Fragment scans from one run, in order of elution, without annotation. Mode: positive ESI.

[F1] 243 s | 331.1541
Ion m/z | rel. int.
60.0452 | 16
142.0864 | 6
143.0493 | 7
159.0801 | 6
161.0597 | 100
171.0805 | 21
185.0960 | 68
199.1124 | 5
215.1073 | 6
225.1263 | 6
253.1212 | 6
257.1174 | 5
285.8527 | 21
313.1434 | 6

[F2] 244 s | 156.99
Ion m/z | rel. int.
53.9398 | 5
72.9377 | 4
74.9381 | 31
78.9975 | 6
92.9485 | 11
97.0078 | 12
106.9922 | 29
113.9637 | 5
115.9642 | 100
125.0026 | 40
126.9554 | 7
133.9746 | 21

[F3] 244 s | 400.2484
Ion m/z | rel. int.
109.1013 | 3
122.0967 | 4
188.1438 | 3
216.1382 | 3
232.1328 | 4
234.1489 | 6
268.2059 | 3
296.2008 | 5
310.2528 | 20
314.2112 | 3
338.2479 | 16
356.2584 | 36
357.2628 | 5
400.2482 | 100

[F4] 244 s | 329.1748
Ion m/z | rel. int.
171.0807 | 16
185.0958 | 22
199.1118 | 100
200.1187 | 22
211.1108 | 32
224.1194 | 47
241.1218 | 34
241.1584 | 21
265.1579 | 28
269.1538 | 26
283.1685 | 55
293.1533 | 48
311.1637 | 30
329.1752 | 31

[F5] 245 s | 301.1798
Ion m/z | rel. int.
69.0704 | 5
107.0858 | 4
159.0801 | 6
171.0806 | 16
173.0961 | 20
185.0962 | 38
187.1121 | 21
199.1115 | 100
201.1269 | 4
213.1273 | 13
231.1020 | 12
241.1593 | 22
301.1798 | 41

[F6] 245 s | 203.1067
Ion m/z | rel. int.
69.0341 | 6
107.0492 | 9
119.0856 | 7
123.0441 | 6
133.1012 | 6
147.1167 | 11
157.1009 | 13
160.0881 | 7
174.0671 | 13
175.0757 | 12
175.1115 | 28
185.0964 | 6
188.0832 | 23
203.1065 | 100

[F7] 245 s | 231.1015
Ion m/z | rel. int.
143.0854 | 7
157.1009 | 10
161.0594 | 7
170.0727 | 18
171.0803 | 100
172.0847 | 7
185.0960 | 81
186.1001 | 8
189.0910 | 32
208.9445 | 8
213.0907 | 6
226.9541 | 7
231.1020 | 15

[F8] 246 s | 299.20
Ion m/z | rel. int.
81.0702 | 18
85.0652 | 18
105.0699 | 89
123.1169 | 40
135.0440 | 46
135.0804 | 18
163.0751 | 96
189.0907 | 26
203.1062 | 73
213.1271 | 20
215.1059 | 31
227.1061 | 100
229.1217 | 33
299.1998 | 55

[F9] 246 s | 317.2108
Ion m/z | rel. int.
60.0450 | 4
95.0854 | 4
109.1015 | 9
123.1170 | 9
133.1012 | 5
135.0804 | 13
163.0750 | 100
203.1063 | 5
215.1066 | 10
247.1702 | 5
299.1996 | 5
317.2092 | 13

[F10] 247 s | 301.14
Ion m/z | rel. int.
199.0750 | 8
199.1114 | 17
213.1274 | 5
223.1116 | 9
241.1219 | 100
242.1255 | 8
301.1436 | 22

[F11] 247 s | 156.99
Ion m/z | rel. int.
53.9397 | 6
74.9380 | 29
78.9974 | 6
92.9484 | 10
97.0079 | 15
106.9921 | 34
110.0714 | 4
115.9641 | 100
125.0025 | 44
126.9554 | 7
133.9745 | 19

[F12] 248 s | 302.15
Ion m/z | rel. int.
199.0751 | 9
199.1115 | 15
213.1269 | 5
223.1114 | 8
241.1220 | 100
242.1253 | 36
302.1466 | 8

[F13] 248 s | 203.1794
Ion m/z | rel. int.
81.0703 | 18
93.0703 | 12
95.0858 | 57
105.0700 | 14
107.0857 | 30
109.1013 | 38
119.0856 | 16
121.1012 | 18
123.1169 | 7
133.1010 | 22
147.1165 | 41
161.1322 | 15
175.1478 | 9
203.1791 | 100

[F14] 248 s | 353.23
Ion m/z | rel. int.
55.0639 | 4
64.0683 | 15
64.0720 | 40
68.0560 | 4
96.0810 | 4
114.0922 | 6
353.2289 | 100

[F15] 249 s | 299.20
Ion m/z | rel. int.
95.0860 | 39
147.0801 | 100
173.0957 | 40
185.0959 | 50
187.1104 | 37
197.0960 | 65
199.1114 | 64
211.1113 | 79
213.1272 | 38
225.1269 | 45
239.1431 | 73
241.1578 | 45
281.1903 | 49
299.2005 | 99

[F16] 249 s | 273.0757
Ion m/z | rel. int.
213.0542 | 2
228.0414 | 20
229.0462 | 2
243.0650 | 39
244.0692 | 4
255.0647 | 7
273.0754 | 100

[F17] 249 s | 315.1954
Ion m/z | rel. int.
147.0802 | 21
163.0753 | 13
173.0960 | 77
185.0961 | 31
187.1116 | 97
197.0961 | 26
199.1114 | 34
201.1272 | 17
211.1115 | 32
213.1273 | 100
223.1118 | 18
237.1270 | 16
239.1429 | 18
279.1748 | 22

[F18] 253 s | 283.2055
Ion m/z | rel. int.
81.0703 | 23
95.0857 | 16
131.0854 | 100
157.1010 | 21
169.1009 | 21
171.1165 | 22
181.1009 | 15
183.1167 | 27
195.1163 | 19
209.1320 | 15
223.1481 | 25
225.1633 | 19
265.1938 | 20
283.2050 | 59

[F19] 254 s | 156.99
Ion m/z | rel. int.
53.9397 | 4
72.9377 | 4
74.9381 | 33
78.9975 | 5
92.9485 | 11
97.0079 | 14
106.9921 | 31
115.9642 | 100
125.0025 | 40
126.9555 | 7
133.9746 | 21

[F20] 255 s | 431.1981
Ion m/z | rel. int.
195.0915 | 11
220.0867 | 100
221.0900 | 8
237.1132 | 23
313.1443 | 50
314.1479 | 5
431.1975 | 87

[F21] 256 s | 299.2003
Ion m/z | rel. int.
105.0702 | 27
111.0804 | 25
147.0803 | 24
173.0956 | 27
185.0964 | 15
187.1114 | 41
197.0958 | 22
199.1115 | 20
211.1121 | 43
213.1271 | 100
225.1278 | 27
239.1428 | 20
281.1895 | 33
299.2004 | 65

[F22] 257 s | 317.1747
Ion m/z | rel. int.
60.0450 | 12
69.0703 | 8
107.0857 | 11
111.0807 | 11
161.0958 | 33
175.0754 | 8
187.0751 | 9
187.1113 | 10
189.0908 | 43
201.0908 | 100
225.1272 | 15
239.1426 | 34
243.1012 | 61
267.1382 | 9

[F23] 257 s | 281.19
Ion m/z | rel. int.
55.0549 | 7
83.0859 | 7
105.0700 | 5
173.0959 | 5
185.0958 | 5
197.0960 | 11
199.1109 | 6
211.1116 | 100
212.1151 | 8
225.1273 | 18
238.1352 | 5
239.1430 | 11
266.1661 | 5
281.1896 | 27

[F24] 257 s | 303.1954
Ion m/z | rel. int.
121.1011 | 4
135.0804 | 1
149.0596 | 15
149.0959 | 2
175.1117 | 3
187.1114 | 1
189.0911 | 2
199.1115 | 11
200.1154 | 1
201.1276 | 2
213.1273 | 1
226.8931 | 1
267.1745 | 1
303.1952 | 100

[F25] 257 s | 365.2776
Ion m/z | rel. int.
126.0525 | 87
240.2319 | 70
262.2142 | 32
307.2718 | 100
365.2753 | 6

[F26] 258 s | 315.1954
Ion m/z | rel. int.
95.0859 | 7
107.0856 | 6
121.1011 | 13
123.1168 | 15
135.0801 | 11
147.0803 | 11
161.0959 | 8
163.0751 | 90
165.1271 | 100
177.0911 | 6
189.0907 | 31
229.1221 | 17
297.1838 | 9
315.1953 | 8

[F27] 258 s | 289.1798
Ion m/z | rel. int.
55.0549 | 8
57.0341 | 19
67.0547 | 6
79.0546 | 8
81.0703 | 8
105.0702 | 6
107.0493 | 6
119.0855 | 9
135.0802 | 11
147.0802 | 8
159.0803 | 30
233.1531 | 9
271.1696 | 14
289.1794 | 100

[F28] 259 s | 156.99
Ion m/z | rel. int.
53.9398 | 5
72.9376 | 4
74.9380 | 31
78.9974 | 5
92.9484 | 11
97.0079 | 12
106.9922 | 30
110.0715 | 4
113.9638 | 4
115.9642 | 100
125.0025 | 40
126.9554 | 6
133.9745 | 20

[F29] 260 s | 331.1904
Ion m/z | rel. int.
97.0650 | 11
125.0959 | 13
160.0880 | 13
163.0750 | 10
186.1039 | 7
197.0959 | 9
200.1201 | 7
201.1268 | 12
216.1141 | 10
241.1218 | 6
241.1589 | 11
283.1689 | 41
298.1924 | 100
299.1957 | 12

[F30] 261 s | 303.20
Ion m/z | rel. int.
121.1011 | 10
149.0598 | 26
175.1116 | 10
199.1115 | 16
215.0702 | 5
226.8936 | 15
240.2321 | 5
241.2353 | 48
243.0645 | 73
257.0810 | 5
271.0598 | 78
272.0627 | 4
288.0624 | 100

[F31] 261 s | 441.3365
Ion m/z | rel. int.
63.8894 | 60
81.0703 | 52
95.0859 | 69
107.0858 | 57
109.1013 | 61
119.0857 | 71
121.1013 | 65
135.1168 | 59
147.1166 | 64
159.1165 | 49
161.1324 | 100
173.1325 | 75
175.1480 | 48
191.1429 | 57

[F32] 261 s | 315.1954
Ion m/z | rel. int.
121.1011 | 15
123.1169 | 13
135.0801 | 13
163.0751 | 94
165.1272 | 100
185.0962 | 17
187.1113 | 14
189.0910 | 29
199.1116 | 13
213.0908 | 88
213.1270 | 13
229.1222 | 19
255.1376 | 58
315.1945 | 15

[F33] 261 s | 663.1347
Ion m/z | rel. int.
165.0545 | 8
181.0493 | 5
191.0330 | 4
193.0494 | 100
209.0440 | 45
221.0439 | 40
383.0386 | 6
427.1003 | 18
429.0805 | 53

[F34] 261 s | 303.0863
Ion m/z | rel. int.
149.0599 | 4
151.0389 | 2
199.1122 | 3
208.8822 | 2
215.0702 | 3
226.8934 | 2
241.2360 | 6
243.0649 | 30
257.0800 | 3
271.0598 | 28
288.0625 | 39
303.0861 | 100

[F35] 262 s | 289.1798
Ion m/z | rel. int.
99.0807 | 12
137.0596 | 24
163.0751 | 36
171.0803 | 9
177.0908 | 33
185.0960 | 12
189.0908 | 17
191.1065 | 18
201.0907 | 25
203.1064 | 100
215.1064 | 13
231.1373 | 10
271.1691 | 18
273.1479 | 14

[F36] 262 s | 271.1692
Ion m/z | rel. int.
95.0859 | 27
109.1013 | 21
137.0597 | 16
151.0752 | 17
163.0752 | 58
177.0909 | 49
187.0752 | 19
189.0911 | 16
201.0909 | 73
215.1066 | 45
228.1142 | 15
229.1221 | 32
242.1298 | 22
271.1690 | 100

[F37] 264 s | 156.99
Ion m/z | rel. int.
74.9380 | 30
78.9974 | 4
92.9484 | 10
97.0079 | 12
106.9921 | 24
115.9642 | 100
125.0025 | 33
133.9745 | 19

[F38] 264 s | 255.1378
Ion m/z | rel. int.
72.0813 | 8
185.0958 | 100
186.0991 | 8
211.1114 | 7
213.1276 | 5
222.1035 | 19
237.1268 | 25
240.1137 | 5
255.1377 | 33

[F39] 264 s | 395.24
Ion m/z | rel. int.
98.0967 | 100
182.1536 | 17
235.1312 | 6
311.1167 | 53

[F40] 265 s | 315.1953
Ion m/z | rel. int.
95.0859 | 14
123.1167 | 14
135.0803 | 13
159.0802 | 21
163.0751 | 91
165.1272 | 100
171.0801 | 22
187.0753 | 24
189.0908 | 29
199.0751 | 18
213.0907 | 86
229.1220 | 18
241.1219 | 20
255.1377 | 41

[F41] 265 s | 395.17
Ion m/z | rel. int.
98.0967 | 100
182.1536 | 17
311.1170 | 56
335.2188 | 4

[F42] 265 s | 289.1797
Ion m/z | rel. int.
137.0594 | 23
163.0752 | 29
177.0907 | 30
185.0958 | 14
189.0906 | 17
191.1065 | 16
201.0908 | 25
203.1064 | 100
215.1060 | 14
215.1428 | 24
231.1376 | 11
271.1689 | 20
273.1482 | 11
289.1793 | 10

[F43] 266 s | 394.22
Ion m/z | rel. int.
98.0967 | 100
182.1536 | 23
311.1171 | 61

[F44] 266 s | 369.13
Ion m/z | rel. int.
235.0361 | 6
240.0760 | 4
277.1198 | 56
304.1066 | 12
308.1370 | 28
336.1328 | 100
337.1394 | 44

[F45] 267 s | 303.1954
Ion m/z | rel. int.
121.1010 | 2
149.0595 | 18
175.0754 | 2
183.0803 | 4
187.0750 | 1
187.1120 | 1
199.1115 | 11
200.1151 | 1
201.0911 | 5
208.8830 | 1
225.1273 | 2
243.1373 | 2
267.1738 | 2
303.1950 | 100

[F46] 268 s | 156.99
Ion m/z | rel. int.
74.9380 | 32
78.9975 | 4
92.9483 | 11
97.0079 | 12
106.9921 | 26
115.9641 | 100
125.0025 | 36
126.9553 | 6
133.9745 | 21

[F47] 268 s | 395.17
Ion m/z | rel. int.
98.0966 | 100
182.1535 | 16
195.0987 | 7
311.1165 | 52

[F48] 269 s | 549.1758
Ion m/z | rel. int.
60.9804 | 4
183.0531 | 4
427.0790 | 10
429.0945 | 24
441.0966 | 6
443.0664 | 73
444.0741 | 8
454.1038 | 22
455.1099 | 5
457.0912 | 100
458.0965 | 19
459.1035 | 11
472.1127 | 43
487.1378 | 71

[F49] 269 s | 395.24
Ion m/z | rel. int.
98.0966 | 100
182.1536 | 17
195.0985 | 4
311.1166 | 55
312.1190 | 4
335.2168 | 5
395.2379 | 4

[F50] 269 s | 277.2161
Ion m/z | rel. int.
55.0549 | 48
67.0547 | 74
69.0704 | 54
81.0702 | 75
83.0859 | 49
93.0701 | 100
95.0858 | 87
107.0855 | 77
109.1012 | 75
111.0805 | 86
121.1013 | 71
133.1010 | 65
135.1168 | 54
277.2156 | 46

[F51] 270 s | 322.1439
Ion m/z | rel. int.
134.0598 | 1
208.1093 | 1
292.0963 | 19
293.0992 | 2
304.1334 | 2
307.1199 | 6
322.1435 | 100

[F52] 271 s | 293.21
Ion m/z | rel. int.
67.0549 | 31
69.0704 | 25
71.0861 | 63
81.0704 | 33
83.0860 | 24
93.0703 | 37
95.0494 | 25
95.0859 | 32
99.0807 | 33
107.0494 | 32
151.1117 | 100
161.0960 | 32
163.1112 | 38
177.1272 | 38

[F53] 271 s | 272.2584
Ion m/z | rel. int.
57.0706 | 15
58.0658 | 37
71.0861 | 9
85.1016 | 5
104.0709 | 55
272.2582 | 100

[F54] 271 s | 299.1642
Ion m/z | rel. int.
143.0853 | 7
145.1011 | 24
155.0855 | 28
169.1011 | 57
171.0804 | 11
197.0960 | 92
211.1117 | 7
211.1480 | 35
215.1071 | 14
239.1429 | 100
240.1458 | 9
267.1378 | 44
299.1639 | 44

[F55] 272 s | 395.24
Ion m/z | rel. int.
98.0967 | 100
182.1537 | 15
195.0986 | 12
311.1166 | 51
335.2186 | 9
395.2411 | 11

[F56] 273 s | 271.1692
Ion m/z | rel. int.
83.0495 | 6
97.0650 | 14
119.0490 | 3
145.1009 | 9
159.0802 | 13
169.1008 | 28
183.1166 | 4
185.0957 | 5
197.1321 | 4
211.1118 | 4
211.1476 | 6
213.1271 | 6
225.1632 | 3
271.1688 | 100

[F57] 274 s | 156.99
Ion m/z | rel. int.
73.0290 | 6
74.9380 | 29
92.9484 | 10
97.0079 | 9
106.9921 | 22
115.9642 | 100
125.0025 | 28
126.9553 | 4
133.9745 | 19

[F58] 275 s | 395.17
Ion m/z | rel. int.
65.0405 | 4
98.0967 | 100
182.1537 | 16
195.0992 | 7
311.1168 | 51
335.2176 | 5

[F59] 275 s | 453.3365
Ion m/z | rel. int.
95.0858 | 100
105.0698 | 60
107.0858 | 91
109.1015 | 63
119.0855 | 86
121.1012 | 100
133.1009 | 75
145.1012 | 56
159.1167 | 66
161.1327 | 57
173.1321 | 54
187.1478 | 72
189.1635 | 71
201.1636 | 98

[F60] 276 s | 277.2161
Ion m/z | rel. int.
67.0548 | 39
69.0703 | 32
79.0547 | 47
81.0703 | 72
93.0701 | 100
95.0858 | 52
107.0857 | 70
109.1011 | 33
121.1009 | 48
133.1012 | 29
135.1166 | 47
147.1165 | 32
149.1325 | 32
277.2157 | 38

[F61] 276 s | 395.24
Ion m/z | rel. int.
98.0967 | 100
182.1538 | 16
195.0991 | 9
311.1166 | 51
335.2179 | 5

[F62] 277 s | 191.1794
Ion m/z | rel. int.
69.0704 | 29
81.0702 | 16
83.0858 | 20
93.0702 | 26
95.0858 | 82
97.1014 | 16
105.9631 | 12
107.0856 | 51
109.1013 | 90
121.1012 | 82
135.0803 | 18
135.1166 | 94
149.1323 | 41
191.1791 | 100

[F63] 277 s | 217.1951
Ion m/z | rel. int.
93.0703 | 12
95.0858 | 29
105.0701 | 16
107.0857 | 19
109.1013 | 33
119.0855 | 19
121.1012 | 25
123.1168 | 11
133.1011 | 21
135.1167 | 12
147.1168 | 30
161.1322 | 45
175.1479 | 12
217.1948 | 100

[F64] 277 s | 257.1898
Ion m/z | rel. int.
55.0549 | 11
69.0704 | 20
83.0859 | 12
97.1014 | 14
121.0648 | 32
147.0802 | 27
159.0803 | 26
161.0958 | 58
173.0959 | 100
175.1116 | 21
187.1113 | 52
201.1271 | 31
215.1435 | 8
257.1896 | 17

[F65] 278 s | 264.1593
Ion m/z | rel. int.
57.0705 | 15
93.0337 | 5
95.0494 | 21
111.0442 | 11
123.0441 | 100
149.0231 | 24
166.0497 | 99
167.0534 | 4
264.1590 | 15

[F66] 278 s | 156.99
Ion m/z | rel. int.
74.9380 | 32
92.9484 | 10
97.0078 | 10
106.9921 | 22
115.9641 | 100
125.0025 | 28
133.9745 | 21

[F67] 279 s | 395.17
Ion m/z | rel. int.
98.0967 | 100
182.1539 | 13
311.1167 | 50

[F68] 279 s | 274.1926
Ion m/z | rel. int.
95.0858 | 4
135.0806 | 6
147.0803 | 15
159.0803 | 5
161.0957 | 4
171.0802 | 40
173.0960 | 5
185.0956 | 12
187.1113 | 16
199.1120 | 7
241.1584 | 100
242.1621 | 9
259.1678 | 6
274.1923 | 6

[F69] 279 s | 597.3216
Ion m/z | rel. int.
63.9215 | 43
121.0647 | 12
135.0807 | 5
149.0962 | 4
161.0960 | 9
185.0964 | 4
187.1116 | 6
239.1430 | 9
253.1579 | 4
257.1533 | 5
281.1525 | 17
299.1301 | 4
299.1640 | 100
300.1671 | 5

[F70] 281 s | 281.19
Ion m/z | rel. int.
67.0547 | 12
81.0702 | 16
95.0858 | 31
109.1012 | 22
173.0956 | 37
185.0960 | 25
187.1113 | 48
197.0959 | 37
199.1115 | 25
211.1114 | 91
213.1273 | 19
225.1269 | 48
239.1425 | 54
281.1896 | 100

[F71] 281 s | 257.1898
Ion m/z | rel. int.
55.0550 | 12
69.0704 | 24
83.0861 | 14
97.1018 | 13
121.0649 | 37
147.0802 | 30
159.0803 | 29
161.0957 | 53
173.0959 | 100
175.1115 | 23
187.1116 | 44
201.1274 | 28
240.0961 | 14
257.1893 | 22

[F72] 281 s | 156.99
Ion m/z | rel. int.
74.9380 | 32
92.9484 | 10
97.0079 | 10
106.9922 | 21
115.9642 | 100
125.0026 | 30
133.9746 | 18

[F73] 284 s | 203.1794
Ion m/z | rel. int.
81.0702 | 26
84.9602 | 13
93.0701 | 12
95.0858 | 83
105.0700 | 22
107.0857 | 26
109.1013 | 38
119.0854 | 21
121.1013 | 18
123.1169 | 19
133.1010 | 28
147.1166 | 50
161.1319 | 20
203.1792 | 100

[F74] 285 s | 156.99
Ion m/z | rel. int.
74.9380 | 32
92.9484 | 11
97.0079 | 9
106.9921 | 22
115.9641 | 100
125.0025 | 30
133.9745 | 21

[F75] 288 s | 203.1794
Ion m/z | rel. int.
81.0703 | 28
93.0703 | 12
95.0858 | 64
105.0701 | 27
107.0857 | 32
109.1013 | 44
119.0857 | 32
121.1012 | 19
123.1169 | 15
133.1011 | 41
147.1166 | 54
161.1322 | 26
175.1475 | 14
203.1793 | 100

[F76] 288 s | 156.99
Ion m/z | rel. int.
74.9380 | 30
92.9483 | 10
97.0078 | 8
106.9921 | 18
115.9641 | 100
125.0024 | 26
133.9745 | 23

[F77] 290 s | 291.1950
Ion m/z | rel. int.
57.0705 | 100
81.0702 | 19
85.0651 | 80
95.0495 | 26
107.0858 | 14
109.1012 | 25
119.0855 | 17
123.0439 | 14
137.0958 | 28
139.0389 | 14
145.1008 | 14
179.1064 | 16
207.1375 | 20
245.1896 | 14

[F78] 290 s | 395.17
Ion m/z | rel. int.
64.0518 | 13
98.0966 | 100
182.1537 | 17
311.1165 | 54

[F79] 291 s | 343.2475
Ion m/z | rel. int.
57.0342 | 50
57.0706 | 67
67.0548 | 57
69.0705 | 78
71.0861 | 42
81.0703 | 96
83.0860 | 96
95.0859 | 100
97.1016 | 56
107.0858 | 44
109.1014 | 70
121.1013 | 71
135.1168 | 72
149.1323 | 49

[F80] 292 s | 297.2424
Ion m/z | rel. int.
67.0549 | 36
69.0705 | 53
71.0861 | 100
81.0703 | 53
85.1015 | 34
95.0858 | 50
99.0807 | 61
147.1168 | 38
173.0954 | 29
185.0962 | 31
199.1118 | 49
211.1115 | 44
213.1279 | 31
241.1225 | 32

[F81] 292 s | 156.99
Ion m/z | rel. int.
74.9381 | 32
92.9485 | 9
97.0079 | 8
106.9922 | 18
115.9642 | 100
125.0026 | 23
133.9746 | 19

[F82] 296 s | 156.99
Ion m/z | rel. int.
74.9380 | 33
92.9484 | 10
97.0078 | 7
106.9921 | 17
115.9641 | 100
125.0025 | 24
133.9745 | 19

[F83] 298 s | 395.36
Ion m/z | rel. int.
57.0705 | 4
98.0967 | 86
180.1745 | 6
182.1539 | 13
197.2010 | 100
198.1852 | 6
198.2047 | 6
311.1169 | 42
312.1191 | 5
377.3525 | 43
378.3551 | 5
395.3626 | 31

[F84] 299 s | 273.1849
Ion m/z | rel. int.
55.0549 | 12
83.0859 | 16
147.0802 | 35
161.0959 | 44
173.0960 | 21
175.1113 | 14
185.0959 | 49
187.1115 | 100
189.1273 | 13
199.1116 | 23
201.1272 | 12
215.1427 | 14
255.1741 | 26
273.1869 | 12

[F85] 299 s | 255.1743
Ion m/z | rel. int.
95.0858 | 35
109.1014 | 24
121.0650 | 15
147.0802 | 44
159.0802 | 16
161.0959 | 39
171.0802 | 29
173.0960 | 23
185.0959 | 100
199.1116 | 77
213.1272 | 44
226.1349 | 17
227.1429 | 15
255.1741 | 81

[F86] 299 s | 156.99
Ion m/z | rel. int.
74.9380 | 31
92.9484 | 11
97.0079 | 8
106.9922 | 19
115.9642 | 100
125.0026 | 24
133.9746 | 19

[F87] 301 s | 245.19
Ion m/z | rel. int.
57.0706 | 10
121.0647 | 9
147.0803 | 100
148.0837 | 5
161.0960 | 81
175.1116 | 61
189.1272 | 17
245.1897 | 13

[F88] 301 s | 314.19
Ion m/z | rel. int.
160.0883 | 4
185.0960 | 19
187.1116 | 4
199.1116 | 58
200.1157 | 6
213.1272 | 14
214.1348 | 19
225.1271 | 4
227.1073 | 7
227.1424 | 7
241.1584 | 100
242.1624 | 10

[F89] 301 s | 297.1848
Ion m/z | rel. int.
69.0704 | 50
95.0859 | 30
111.0806 | 34
147.0803 | 99
149.0961 | 30
173.0959 | 57
185.0960 | 52
199.1116 | 61
211.1114 | 64
213.1272 | 100
225.1271 | 34
237.1273 | 37
279.1741 | 50
297.1843 | 62

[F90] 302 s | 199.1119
Ion m/z | rel. int.
74.0970 | 7
125.0023 | 4
128.9507 | 6
143.0854 | 10
156.0935 | 16
157.1010 | 5
158.0724 | 4
166.0775 | 5
171.0803 | 8
171.1167 | 19
181.1008 | 11
184.0883 | 65
185.0919 | 4
199.1117 | 100

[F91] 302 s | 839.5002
Ion m/z | rel. int.
296.1583 | 2
309.1914 | 2
395.2246 | 3
518.2951 | 46
519.2997 | 5
573.3359 | 7
601.3307 | 10
627.3839 | 7
632.3737 | 21
645.3956 | 9
712.4377 | 9
811.5039 | 24
812.5087 | 4
839.5001 | 100

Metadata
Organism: Euphorbiaceae
Instrument: Q-Exactive Plus
Preparation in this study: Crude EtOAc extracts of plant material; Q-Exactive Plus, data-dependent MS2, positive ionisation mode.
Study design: A collection of crude ethyl acetate extracts from New Caledonian Euphorbiaceae plant species, profiled by untargeted LC-MS/MS for natural product discovery and molecular networking. Each run is a different plant sample, so there is no designed comparison between conditions.
Extract: ethyl acetate
Setting: New Caledonia
Material: plant crude extract
Method: Q-Exactive Plus, ddMS2, positive mode
Title: New Caledonian Euphorbiaceae part1
Keywords: euphorbiaceae, new-caledonia
